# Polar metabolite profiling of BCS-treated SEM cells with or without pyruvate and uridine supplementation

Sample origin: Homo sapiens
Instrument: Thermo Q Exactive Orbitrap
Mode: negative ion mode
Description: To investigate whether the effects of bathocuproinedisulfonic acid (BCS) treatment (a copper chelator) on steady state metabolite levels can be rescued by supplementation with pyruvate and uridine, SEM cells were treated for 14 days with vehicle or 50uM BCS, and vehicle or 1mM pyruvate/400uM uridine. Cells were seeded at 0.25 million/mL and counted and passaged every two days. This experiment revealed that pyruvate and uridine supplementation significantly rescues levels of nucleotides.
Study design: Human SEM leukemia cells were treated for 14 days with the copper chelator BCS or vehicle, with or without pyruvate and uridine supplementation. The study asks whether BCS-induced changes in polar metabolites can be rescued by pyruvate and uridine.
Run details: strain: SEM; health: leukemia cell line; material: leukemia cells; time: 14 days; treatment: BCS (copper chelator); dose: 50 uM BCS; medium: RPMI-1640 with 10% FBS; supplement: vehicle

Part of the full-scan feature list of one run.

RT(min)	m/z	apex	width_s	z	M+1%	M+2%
12.86	172.025	7.2e5	22	1	8	-
12.86	92.022	1.0e5	326	-	-	-
12.86	169.014	9.6e4	19	-	-	-
12.86	173.082	6.8e4	314	-	-	-
12.88	97.029	9.3e4	26	-	-	-
12.88	393.050	6.4e4	22	-	-	-
12.90	337.041	1.3e5	14	-	-	-
12.91	125.024	4.1e5	22	1	6	-
12.91	356.026	7.1e4	14	-	-	-
12.93	392.047	3.6e5	22	-	-	-
12.94	199.008	1.2e5	53	-	-	-
12.98	312.036	6.3e5	14	1	13	-
13.01	497.848	8.5e4	17	-	-	-
13.01	117.019	5.1e5	9	-	-	-
13.01	421.872	1.5e5	22	-	-	-
13.01	499.849	1.3e5	17	-	-	-
13.01	98.967	1.0e5	320	-	-	-
13.01	496.849	8.6e4	21	-	-	-
13.01	498.849	6.7e4	20	-	-	-
13.01	93.019	6.6e4	42	-	-	-
13.01	185.118	6.2e4	317	-	-	-
13.01	417.871	5.9e4	20	-	-	-
13.03	565.936	7.1e4	17	-	-	-
13.03	361.041	6.8e4	12	-	-	-
13.04	579.028	1.4e5	10	1	21	-
13.04	164.895	1.4e5	28	-	-	-
13.04	419.871	1.1e5	19	-	-	-
13.06	521.983	9.8e5	17	1	12	-
13.06	544.953	1.0e5	20	-	-	-
13.06	418.872	1.0e5	22	-	-	-
13.06	415.873	8.0e4	20	-	-	-
13.06	240.871	8.6e5	29	-	-	-
13.06	239.871	3.2e5	28	-	-	-
13.06	236.870	3.0e5	29	-	-	-
13.06	160.893	2.6e5	29	-	-	-
13.06	271.472	1.1e5	20	-	-	-
13.06	545.949	6.8e4	17	-	-	-
13.06	420.873	6.4e4	20	-	-	-
13.06	423.874	6.3e4	19	-	-	-
13.08	350.045	7.5e4	14	-	-	-
13.09	543.951	4.3e5	18	-	-	-
13.09	112.988	2.6e5	15	-	-	-
13.09	156.895	2.0e5	33	-	-	-
13.09	157.087	1.5e5	336	-	-	-
13.09	161.894	1.3e5	36	-	-	-
13.09	442.017	9.0e4	23	-	-	-
13.09	111.020	6.3e4	317	-	-	-
13.11	242.873	3.0e5	28	-	-	-
13.12	237.871	5.9e5	29	-	-	-
13.12	238.870	5.7e5	29	-	-	-
13.12	349.041	5.5e5	15	-	-	-
13.12	234.872	5.0e5	29	-	-	-
13.12	162.893	3.4e5	29	-	-	-
13.12	159.894	2.4e5	29	-	-	-
13.12	229.959	2.2e5	20	-	-	-
13.12	158.893	1.6e5	26	-	-	-
13.12	318.848	1.1e5	30	-	-	-
13.12	313.997	7.7e4	11	1	10	-
13.12	315.848	7.4e4	29	-	-	-
13.14	117.019	5.0e5	12	-	-	-
13.14	312.849	5.9e4	25	-	-	-
13.17	316.847	8.3e4	29	-	-	-
13.17	208.976	6.8e4	12	-	-	-
13.21	347.026	4.2e5	16	1	15	-
13.25	112.988	1.7e5	6	-	-	-
13.35	117.019	5.1e5	29	1	6	-
13.35	142.998	9.9e4	135	-	-	-
13.35	215.997	9.8e4	17	-	-	-
13.38	135.030	7.9e5	19	-	-	-
13.38	147.030	5.5e5	140	-	-	-
13.38	245.039	9.4e4	9	-	-	-
13.38	136.964	6.5e4	20	-	-	-
13.38	175.017	6.0e4	22	-	-	-
13.40	337.041	6.7e4	12	-	-	-
13.40	80.965	7.4e5	47	-	-	-
13.43	198.954	7.4e4	286	-	-	-
13.48	145.014	2.2e5	129	-	-	-
13.50	111.009	4.9e5	11	-	-	-
13.50	112.988	1.6e5	9	-	-	-
13.58	231.947	1.4e5	16	-	-	-
13.63	112.988	1.7e5	6	-	-	-
13.63	145.098	7.2e4	14	-	-	-
13.66	153.112	1.5e5	20	-	-	-
13.69	135.030	7.3e5	9	-	-	-
13.69	111.009	5.1e5	25	-	-	-
13.69	345.058	1.6e5	11	1	13	-
13.71	112.988	1.5e5	6	-	-	-
13.73	441.943	7.3e4	9	-	-	-
13.73	444.942	7.0e4	11	-	-	-
13.74	342.045	5.0e5	11	1	13	2
13.74	75.009	4.9e5	31	-	-	-
13.74	240.051	3.2e5	9	1	12	-
13.74	447.942	1.0e5	11	-	-	-
13.74	159.527	1.0e5	9	-	-	-
13.74	216.051	9.9e4	11	-	-	-
13.74	663.116	7.8e4	7	1	26	-
13.74	445.941	7.2e4	9	-	-	-
13.74	358.018	6.4e4	9	-	-	-
13.74	502.012	6.2e4	8	1	20	-
13.76	364.026	1.2e5	11	-	-	-
13.76	424.036	8.5e4	8	-	-	-
13.79	289.019	1.1e5	9	-	-	-
13.81	112.988	1.4e5	5	-	-	-
13.89	258.921	1.2e5	257	-	-	-
13.92	128.035	3.4e5	31	-	-	-
13.92	112.988	1.6e5	6	-	-	-
13.97	213.981	3.5e5	32	-	-	-
13.97	293.176	2.9e5	329	-	-	-
13.97	229.976	1.0e5	82	-	-	-
14.00	135.030	7.6e5	56	-	-	-
14.12	195.086	2.7e5	22	-	-	-
14.15	131.082	5.2e5	18	1	6	-
14.15	112.988	1.8e5	6	-	-	-
14.15	369.198	1.6e5	15	1	14	-
14.15	156.078	7.6e4	17	-	-	-
14.18	111.009	5.1e5	65	-	-	-
14.18	117.019	4.9e5	32	-	-	-
14.18	347.026	2.5e5	17	-	-	-
14.18	237.124	1.3e5	323	-	-	-
14.18	379.206	1.2e5	14	1	7	-
14.18	178.060	1.2e5	22	-	-	-
14.18	235.079	9.6e4	23	-	-	-
14.20	183.113	1.2e6	20	-	-	-
14.20	172.958	5.6e5	261	-	-	-
14.20	138.093	1.6e5	22	-	-	-
14.20	205.094	1.2e5	23	-	-	-
14.23	128.035	3.3e5	37	-	-	-
14.23	112.988	1.6e5	5	-	-	-
14.28	75.009	4.7e5	42	-	-	-
14.38	112.988	1.4e5	8	-	-	-
14.43	194.906	6.0e5	44	-	-	-
14.43	272.883	1.6e5	30	-	-	-
14.43	195.906	8.5e4	36	-	-	-
14.46	442.932	6.9e4	16	-	-	-
14.46	93.019	6.1e4	104	-	-	-
14.49	116.928	3.6e5	37	-	-	-
14.49	281.248	2.2e5	3	1	18	-
14.49	279.233	7.8e4	5	-	-	-
14.56	254.981	4.7e5	11	1	8	4
14.62	112.988	1.4e5	9	-	-	-
14.64	112.937	6.0e4	17	-	-	-
14.75	519.049	8.3e4	14	-	-	-
14.77	117.019	4.8e5	34	-	-	-
14.85	213.999	1.6e5	163	-	-	-
15.03	75.009	4.2e5	8	-	-	-
15.03	154.947	2.0e5	260	-	-	-
15.03	166.054	1.9e5	318	-	-	-
15.03	232.925	1.3e5	59	-	-	-
15.03	254.981	1.2e5	12	-	-	-
15.11	71.014	1.3e5	317	-	-	-
15.11	112.988	1.2e5	8	-	-	-
15.19	112.988	1.2e5	5	-	-	-
15.21	89.024	6.7e5	28	-	-	-
15.26	238.891	1.1e5	17	-	-	-
15.29	378.988	2.3e5	15	1	13	-
15.29	322.980	7.6e4	17	-	-	-
15.31	413.958	1.4e5	16	-	-	-
15.32	117.019	5.0e5	70	-	-	-
15.32	168.984	8.2e4	20	-	-	-
15.32	212.973	6.9e4	19	-	-	-
15.34	432.942	9.8e4	16	-	-	-
15.34	412.955	7.7e5	18	-	-	-
15.34	366.970	7.3e4	19	-	-	-
15.34	167.976	6.8e4	19	-	-	-
15.36	426.956	7.9e4	8	-	-	-
15.37	213.981	3.9e5	26	-	-	-
15.39	112.988	1.4e5	17	-	-	-
15.44	135.030	7.7e5	187	-	-	-
15.44	128.035	3.3e5	120	-	-	-
15.44	144.111	6.7e4	312	-	-	-
15.50	444.947	1.2e5	17	-	-	-
15.50	156.943	6.5e4	204	-	-	-
15.55	75.009	4.3e5	12	-	-	-
15.55	135.945	1.1e5	312	-	-	-
15.60	141.001	1.2e5	14	-	-	-
15.60	335.008	7.8e4	17	1	13	-
15.65	112.988	1.4e5	5	-	-	-
15.65	382.965	6.6e4	15	1	13	-
15.73	147.030	4.2e5	159	-	-	-
15.73	75.009	4.1e5	23	-	-	-
15.73	112.988	1.0e5	8	-	-	-
15.76	351.003	7.8e4	14	-	-	-
15.83	271.987	9.6e4	11	-	-	-
15.86	406.902	1.2e5	139	-	-	-
15.91	112.988	1.2e5	9	-	-	-
15.96	351.057	6.5e4	7	-	-	-
16.07	89.024	5.9e5	8	-	-	-
16.07	175.033	6.2e4	65	-	-	-
16.09	363.977	1.4e5	14	-	-	-
16.14	351.057	1.2e5	3	-	-	-
16.14	175.017	6.1e4	16	-	-	-
16.25	173.957	6.1e4	229	-	-	-
16.30	89.024	6.2e5	14	-	-	-
16.33	111.009	4.3e5	8	-	-	-
16.33	75.009	3.5e5	12	-	-	-
16.35	351.057	3.7e5	5	-	-	-
16.43	328.925	1.8e5	151	-	-	-
16.56	111.009	4.4e5	20	-	-	-
16.59	117.019	4.2e5	14	-	-	-
16.59	112.988	9.7e4	6	-	-	-
16.61	250.947	1.2e5	137	-	-	-
16.72	117.019	4.8e5	8	-	-	-
16.74	89.024	6.5e5	36	-	-	-
16.74	112.988	1.4e5	11	-	-	-
16.87	128.035	3.3e5	74	-	-	-
16.90	75.009	3.5e5	8	-	-	-
16.90	112.988	9.7e4	9	-	-	-
17.08	254.919	8.1e4	82	-	-	-
17.11	172.970	9.2e4	126	-	-	-
17.21	314.886	8.3e4	123	-	-	-
17.44	394.965	1.0e6	34	1	15	-
17.45	89.024	6.6e5	116	-	-	-
17.45	117.019	4.5e5	45	-	-	-
17.45	111.009	4.4e5	113	-	-	-
17.45	154.960	6.9e4	115	-	-	-
17.50	396.960	8.3e4	35	-	-	-
17.55	94.993	2.3e5	131	-	-	-
17.58	204.913	7.1e4	111	-	-	-
17.60	335.016	7.5e4	78	-	-	-
17.60	112.988	1.1e5	5	-	-	-
17.60	244.906	8.1e4	31	-	-	-
17.60	310.877	7.1e4	20	-	-	-
17.63	350.870	6.0e4	11	-	-	-
17.65	416.841	6.4e4	6	-	-	-
17.71	112.988	1.1e5	18	-	-	-
17.76	140.978	7.7e5	6	-	-	-
17.76	109.041	8.4e4	320	-	-	-
17.78	99.009	3.2e5	25	-	-	-
17.78	438.929	8.7e4	9	-	-	-
17.81	134.046	6.2e4	194	-	-	-
17.83	860.386	1.0e5	6	-	-	-
17.83	74.962	9.6e4	6	-	-	-
17.86	124.001	2.0e5	10	-	-	-
17.86	79.865	1.4e5	7	-	-	-
17.86	228.840	1.1e5	9	-	-	-
17.86	200.957	1.0e5	16	-	-	-
17.86	232.925	9.9e4	10	-	-	-
17.86	229.026	8.1e4	7	-	-	-
17.86	120.972	8.0e4	77	-	-	-
17.86	137.024	7.1e4	115	-	-	-
17.88	294.919	2.6e5	9	-	-	-
17.88	91.638	2.3e5	23	-	-	-
17.88	162.905	1.2e5	9	-	-	-
17.88	122.931	8.7e4	10	-	-	-
17.88	142.930	7.9e4	7	-	-	-
17.88	434.856	7.5e4	6	-	-	-
17.88	418.903	7.5e4	7	-	-	-
17.90	82.975	8.8e5	9	-	-	-
17.90	180.926	7.0e5	23	-	-	-
17.90	352.862	5.2e5	25	-	-	-
17.90	150.962	3.2e5	32	-	-	-
17.90	458.826	2.7e5	21	-	-	-
17.90	372.893	1.8e5	14	-	-	-
17.90	229.024	1.6e5	8	-	-	-
17.90	694.804	1.2e5	20	-	-	-
17.90	85.752	9.9e4	9	-	-	-
17.90	76.199	9.4e4	7	-	-	-
17.90	87.973	8.0e4	16	-	-	-
17.90	444.893	6.9e4	6	-	-	-
17.90	359.891	6.6e4	7	-	-	-
17.90	222.915	6.4e4	9	-	-	-
17.93	163.963	9.0e5	28	-	-	-
17.93	522.862	8.1e5	19	-	-	-
17.93	277.924	7.2e5	18	-	-	-
17.93	588.836	6.1e5	22	-	-	-
17.93	190.943	5.6e5	31	-	-	-
17.93	123.971	4.4e5	34	-	-	-
17.93	759.765	4.3e5	16	-	-	-
17.93	122.972	2.9e5	10	-	-	-
17.93	244.963	2.6e5	16	-	-	-
17.93	873.716	2.4e5	20	-	-	-
17.93	182.923	2.3e5	28	-	-	-
17.93	248.895	2.2e5	25	-	-	-
17.93	103.413	1.9e5	12	-	-	-
17.93	163.015	1.8e5	18	-	-	-
17.93	138.999	1.5e5	12	-	-	-
17.93	767.749	1.4e5	6	-	-	-
17.93	84.991	1.4e5	6	-	-	-
17.93	790.077	1.4e5	6	-	-	-
17.93	489.852	1.4e5	10	-	-	-
17.93	564.792	1.3e5	13	-	-	-
17.93	417.902	1.3e5	25	-	-	-
17.93	72.534	1.1e5	7	-	-	-
17.93	350.929	1.1e5	15	-	-	-
17.93	82.086	1.0e5	9	-	-	-
17.93	390.922	1.0e5	9	-	-	-
17.93	600.817	9.2e4	19	-	-	-
17.95	394.852	1.5e5	19	-	-	-
17.95	400.825	1.5e5	9	-	-	-
17.95	272.921	1.1e6	15	-	-	-
17.95	190.955	9.7e5	31	-	-	-
17.95	286.890	7.2e5	18	-	-	-
17.95	560.317	6.0e5	19	-	-	-
17.95	171.960	4.5e5	31	-	-	-
17.95	726.778	3.6e5	16	-	-	-
17.95	812.748	2.7e5	20	-	-	-
17.95	257.922	2.3e5	12	-	-	-
17.95	165.973	2.1e5	22	-	-	-
17.95	354.859	1.8e5	19	-	-	-
17.95	235.170	1.2e5	7	-	-	-
17.95	348.911	9.9e4	13	-	-	-
17.98	613.802	1.3e6	22	-	-	-
17.98	202.952	1.3e6	31	-	-	-
17.98	230.936	1.2e6	28	-	-	-
17.98	82.975	1.1e6	21	-	-	-
17.98	256.926	1.0e6	29	-	-	-
17.98	666.281	8.5e5	18	-	-	-
17.98	246.898	7.7e5	23	-	-	-
17.98	739.261	7.4e5	16	-	-	-
17.98	838.062	6.9e5	19	-	-	-
17.98	825.230	5.7e5	20	-	-	-
17.98	633.797	4.5e5	18	-	-	-
17.98	203.986	3.7e5	31	-	-	-
17.98	673.798	3.6e5	12	-	-	-
17.98	567.830	3.2e5	12	-	-	-
17.98	288.887	2.3e5	21	-	-	-
17.98	984.178	2.2e5	6	-	-	-
17.98	951.194	2.1e5	9	2	65	-
17.98	185.976	2.0e5	29	-	-	-
17.98	73.978	1.9e5	10	-	-	-
17.98	732.429	1.8e5	9	-	-	-
17.98	237.932	1.5e5	13	-	-	-
17.98	349.389	1.3e5	6	-	-	-
17.98	412.885	1.2e5	16	-	-	-
17.98	449.861	1.1e5	13	-	-	-
17.98	83.726	9.8e4	25	-	-	-
17.98	590.814	9.8e4	12	-	-	-
17.98	293.920	9.1e4	7	-	-	-
17.98	271.937	8.4e4	7	-	-	-
17.98	97.526	6.6e4	6	-	-	-
18.00	547.827	6.0e5	22	-	-	-
18.00	620.814	2.2e5	17	-	-	-
18.00	377.909	1.7e5	16	-	-	-
18.00	634.298	6.3e4	9	-	-	-
18.00	96.988	1.3e6	34	-	-	-
18.00	719.265	7.5e5	20	-	-	-
18.00	983.677	6.7e5	18	-	-	-
18.00	686.280	5.8e5	20	2	78	-
18.00	826.733	5.4e5	22	-	-	-
18.00	468.855	4.8e5	22	-	-	-
18.00	803.072	3.3e5	13	-	-	-
18.00	838.729	3.1e5	9	-	-	-
18.00	878.214	3.0e5	18	2	95	-
18.00	134.973	2.4e5	29	-	-	-
18.00	297.914	2.3e5	17	-	-	-
18.00	692.785	2.2e5	20	-	-	-
18.00	82.973	2.2e5	29	-	-	-
18.00	191.950	1.9e5	26	-	-	-
18.00	85.752	1.7e5	7	-	-	-
18.00	82.087	1.5e5	6	-	-	-
18.00	683.777	1.4e5	18	-	-	-
18.00	646.790	1.4e5	23	-	-	-
18.00	127.003	1.3e5	6	-	-	-
18.00	460.824	1.2e5	16	-	-	-
18.00	399.884	1.1e5	13	-	-	-
18.00	593.808	1.0e5	6	-	-	-
18.00	378.886	9.7e4	8	-	-	-
18.00	74.962	8.3e4	6	-	-	-
18.00	456.894	7.7e4	4	-	-	-
18.02	400.923	2.3e5	23	-	-	-
18.02	334.929	1.7e5	9	-	-	-
18.02	294.769	1.1e5	25	-	-	-
18.02	440.797	1.1e5	13	-	-	-
18.02	641.778	1.0e5	17	-	-	-
18.02	440.910	1.0e5	15	-	-	-
18.02	661.776	9.6e4	16	-	-	-
18.02	697.108	9.4e4	7	-	-	-
18.03	758.758	1.4e6	22	-	-	-
18.03	908.710	1.4e6	23	-	-	-
18.03	802.740	1.1e6	16	-	-	-
18.03	789.407	8.6e5	18	-	-	-
18.03	480.852	8.2e5	18	-	-	-
18.03	767.417	7.5e5	15	-	-	-
18.03	970.687	7.1e5	22	1	22	-
18.03	772.249	7.0e5	19	-	-	-
18.03	442.864	7.0e5	22	-	-	-
18.03	754.087	6.6e5	19	-	-	-
18.03	873.382	5.7e5	22	-	-	-
18.03	792.245	5.6e5	20	2	69	-
18.03	228.922	5.4e5	31	-	-	-
18.03	732.094	5.1e5	18	-	-	-
18.03	845.229	5.0e5	16	2	83	-
18.03	309.951	4.8e5	23	-	-	-
18.03	895.372	4.8e5	18	-	-	-
18.03	865.729	3.9e5	12	-	-	-
18.03	400.846	3.6e5	22	-	-	-
18.03	294.890	3.2e5	28	-	-	-
18.03	124.001	3.1e5	15	-	-	-
18.03	931.193	2.8e5	12	-	-	-
18.03	343.897	2.8e5	18	-	-	-
18.03	498.818	2.2e5	17	-	-	-
18.03	574.820	1.8e5	21	-	-	-
18.03	242.947	1.8e5	13	-	-	-
18.03	229.024	1.8e5	12	-	-	-
18.03	840.763	1.8e5	18	-	-	-
18.03	860.385	1.7e5	7	-	-	-
18.03	70.313	1.7e5	10	-	-	-
18.03	527.329	1.4e5	19	-	-	-
18.03	667.284	1.3e5	15	-	-	-
18.03	295.038	1.1e5	13	-	-	-
